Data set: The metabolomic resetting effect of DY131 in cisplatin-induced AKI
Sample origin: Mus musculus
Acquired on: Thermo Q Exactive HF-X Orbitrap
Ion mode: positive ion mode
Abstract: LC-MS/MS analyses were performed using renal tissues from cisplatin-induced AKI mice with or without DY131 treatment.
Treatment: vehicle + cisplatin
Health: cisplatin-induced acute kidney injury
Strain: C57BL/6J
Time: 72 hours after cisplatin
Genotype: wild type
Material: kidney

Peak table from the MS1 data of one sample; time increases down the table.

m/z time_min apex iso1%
298.2 11.11 4.9e3 -
208.2 11.13 2.0e5 -
165.1 11.13 2.4e4 -
265.1 11.13 1.2e4 -
783.6 11.13 1.1e4 -
327.2 11.13 5.1e3 -
194.2 11.14 1.2e5 -
256.3 11.14 5.1e4 -
224.2 11.14 1.9e4 -
76.0 11.14 5.4e3 -
203.1 11.14 5.3e3 -
236.1 11.16 3.0e4 -
239.1 11.16 2.3e4 -
812.5 11.16 4.8e3 -
85.1 11.18 2.6e4 -
121.1 11.18 1.6e4 -
241.1 11.18 1.1e4 -
538.2 11.18 1.0e4 -
254.1 11.18 8.5e3 -
703.6 11.18 5.7e3 -
95.1 11.19 5.4e4 -
200.1 11.21 1.8e4 -
198.1 11.21 1.4e4 -
354.3 11.21 6.5e3 -
734.6 11.21 6.3e3 -
769.6 11.21 5.6e3 -
137.0 11.22 1.7e5 -
194.2 11.22 1.2e5 -
106.1 11.22 3.0e4 -
408.2 11.22 1.5e4 -
435.2 11.22 1.2e4 -
265.1 11.22 9.8e3 -
524.4 11.22 6.9e3 -
75.0 11.22 6.4e3 -
685.2 11.24 7.7e3 -
232.2 11.24 4.8e3 -
183.1 11.26 1.4e4 -
235.2 11.26 7.1e3 -
329.2 11.26 7.0e3 -
219.1 11.26 4.6e3 -
